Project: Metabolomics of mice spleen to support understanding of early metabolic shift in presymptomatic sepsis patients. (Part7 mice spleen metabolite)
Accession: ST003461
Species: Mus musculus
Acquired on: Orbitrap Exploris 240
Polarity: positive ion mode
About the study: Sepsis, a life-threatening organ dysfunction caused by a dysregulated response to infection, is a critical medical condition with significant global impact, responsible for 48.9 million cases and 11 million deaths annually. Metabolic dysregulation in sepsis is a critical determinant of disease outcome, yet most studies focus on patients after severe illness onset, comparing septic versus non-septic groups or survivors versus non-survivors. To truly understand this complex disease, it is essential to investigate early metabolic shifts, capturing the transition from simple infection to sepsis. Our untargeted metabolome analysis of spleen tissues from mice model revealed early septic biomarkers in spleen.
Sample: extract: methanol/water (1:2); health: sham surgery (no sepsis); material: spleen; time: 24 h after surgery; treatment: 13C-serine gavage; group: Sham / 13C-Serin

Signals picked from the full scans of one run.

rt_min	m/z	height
5.36	389.238	4.7e5
5.36	340.198	4.6e5
5.36	332.101	3.8e5
5.36	316.187	3.7e5
5.36	375.260	3.5e5
5.36	438.268	3.4e5
5.36	551.659	3.2e5
5.36	683.149	2.7e5
5.37	499.239	2.0e6
5.37	520.772	1.8e6
5.37	290.171	1.0e6
5.37	531.176	8.2e5
5.37	266.092	7.9e5
5.37	275.125	6.0e5
5.37	291.119	4.6e5
5.37	276.180	4.1e5
5.37	203.139	4.0e5
5.37	692.216	3.7e5
5.37	90.055	3.7e5
5.37	451.787	3.7e5
5.37	556.260	3.4e5
5.37	312.153	3.0e5
5.37	407.205	3.0e5
5.38	442.277	1.6e6
5.38	565.761	8.3e5
5.38	271.182	4.4e5
5.38	491.609	4.4e5
5.38	354.214	4.2e5
5.38	461.760	3.5e5
5.38	549.793	3.1e5
5.39	366.214	1.4e6
5.39	459.256	6.8e5
5.39	485.277	4.7e5
5.39	414.272	4.0e5
5.39	348.177	2.7e5
5.40	359.265	2.1e6
5.40	411.224	1.9e6
5.40	490.785	1.4e6
5.40	584.297	9.4e5
5.40	455.262	7.0e5
5.40	517.261	6.3e5
5.40	359.241	5.9e5
5.40	683.875	5.6e5
5.40	375.235	5.1e5
5.40	357.250	4.3e5
5.40	543.812	3.4e5
5.42	485.359	1.7e6
5.42	336.711	5.4e5
5.42	286.176	5.0e5
5.42	388.220	3.1e5
5.42	456.587	2.8e5
5.43	345.250	2.5e6
5.43	282.142	2.2e6
5.43	278.117	1.9e6
5.43	161.092	6.5e5
5.43	407.229	5.2e5
5.43	144.066	5.0e5
5.43	343.198	4.8e5
5.43	422.914	3.0e5
5.43	599.327	2.7e5
5.44	546.987	2.4e6
5.44	393.250	8.8e5
5.44	235.111	6.1e5
5.44	583.284	5.8e5
5.44	225.087	5.5e5
5.44	337.080	4.8e5
5.44	820.231	4.6e5
5.44	388.255	4.3e5
5.44	563.794	3.6e5
5.44	706.623	3.6e5
5.44	359.722	3.4e5
5.44	706.423	3.3e5
5.44	292.145	3.2e5
5.44	656.588	3.1e5
5.44	656.387	3.0e5
5.44	706.824	2.7e5
5.45	241.118	1.4e6
5.45	298.115	1.2e6
5.45	391.201	1.1e6
5.45	819.978	7.9e5
5.45	495.286	7.6e5
5.45	253.106	6.7e5
5.45	259.129	5.9e5
5.45	274.091	5.8e5
5.45	349.659	4.7e5
5.45	347.193	4.1e5
5.45	467.259	3.7e5
5.45	751.388	3.5e5
5.45	564.044	3.4e5
5.45	453.928	2.7e5
5.45	656.788	2.6e5
5.46	338.171	2.6e6
5.46	360.701	2.0e6
5.46	318.202	8.4e5
5.46	359.229	6.0e5
5.46	120.081	4.7e5
5.47	288.203	2.1e6
5.47	465.292	2.0e6
5.47	512.651	1.5e6
5.47	739.962	8.9e5
5.47	553.814	7.7e5
5.47	359.240	6.1e5
5.47	369.545	5.6e5
5.47	148.060	5.2e5
5.47	303.095	4.5e5
5.47	269.111	3.8e5
5.47	620.346	3.1e5
5.47	487.324	2.7e5
5.48	340.198	9.3e5
5.48	317.182	6.1e5
5.48	677.728	5.5e5
5.48	508.798	4.3e5
5.48	386.186	4.2e5
5.48	265.195	3.8e5
5.48	481.936	3.8e5
5.48	444.318	3.6e5
5.48	279.137	3.3e5
5.48	509.049	3.2e5
5.48	341.182	2.9e5
5.49	401.287	1.1e6
5.49	342.159	7.4e5
5.49	591.304	5.9e5
5.49	355.198	4.1e5
5.49	419.244	3.2e5
5.49	137.046	3.0e5
5.50	320.175	2.4e6
5.50	389.690	2.3e6
5.50	199.144	2.2e6
5.50	310.174	2.1e6
5.50	310.140	1.5e6
5.50	472.949	7.1e5
5.50	418.266	6.4e5
5.50	252.159	6.3e5
5.50	581.804	6.0e5
5.50	775.068	5.9e5
5.50	708.920	4.9e5
5.50	581.553	4.3e5
5.50	332.122	4.3e5
5.50	566.284	2.9e5
5.51	640.378	1.0e6
5.51	402.271	8.7e5
5.51	778.373	7.6e5
5.51	434.280	7.2e5
5.51	196.118	7.1e5
5.51	387.272	7.0e5
5.51	354.115	6.2e5
5.51	563.006	5.8e5
5.51	303.166	5.7e5
5.51	570.666	5.3e5
5.51	325.149	5.2e5
5.51	422.238	3.9e5
5.51	497.794	3.8e5
5.51	531.287	3.4e5
5.51	690.884	3.2e5
5.51	644.302	2.8e5
5.53	81.033	1.8e6
5.53	117.055	1.5e6
5.53	157.110	1.1e6
5.53	281.053	1.1e6
5.53	99.044	8.9e5
5.53	712.237	7.6e5
5.53	296.194	7.1e5
5.53	359.228	6.0e5
5.53	470.146	5.4e5
5.53	156.104	5.4e5
5.53	137.087	4.7e5
5.53	427.254	4.4e5
5.53	126.119	4.2e5
5.53	343.022	3.7e5
5.53	290.171	3.6e5
5.53	130.086	3.6e5
5.53	69.034	3.4e5
5.53	542.293	3.1e5
5.53	344.182	2.9e5
5.53	456.293	2.7e5
5.54	104.053	2.2e6
5.54	276.155	5.8e5
5.54	556.346	5.7e5
5.54	298.137	5.5e5
5.54	359.240	5.3e5
5.54	689.347	4.9e5
5.54	286.176	3.3e5
5.54	409.208	3.2e5
5.54	187.108	2.7e5
5.55	251.106	1.9e6
5.55	509.314	1.2e6
5.55	282.142	7.3e5
5.55	209.102	3.9e5
5.56	565.675	2.1e6
5.56	134.081	2.0e6
5.56	227.139	2.0e6
5.56	474.304	1.5e6
5.56	171.113	1.4e6
5.56	255.132	1.2e6
5.56	157.097	7.8e5
5.56	848.510	6.7e5
5.56	389.251	6.1e5
5.56	676.387	5.7e5
5.56	268.127	5.3e5
5.56	403.230	4.3e5
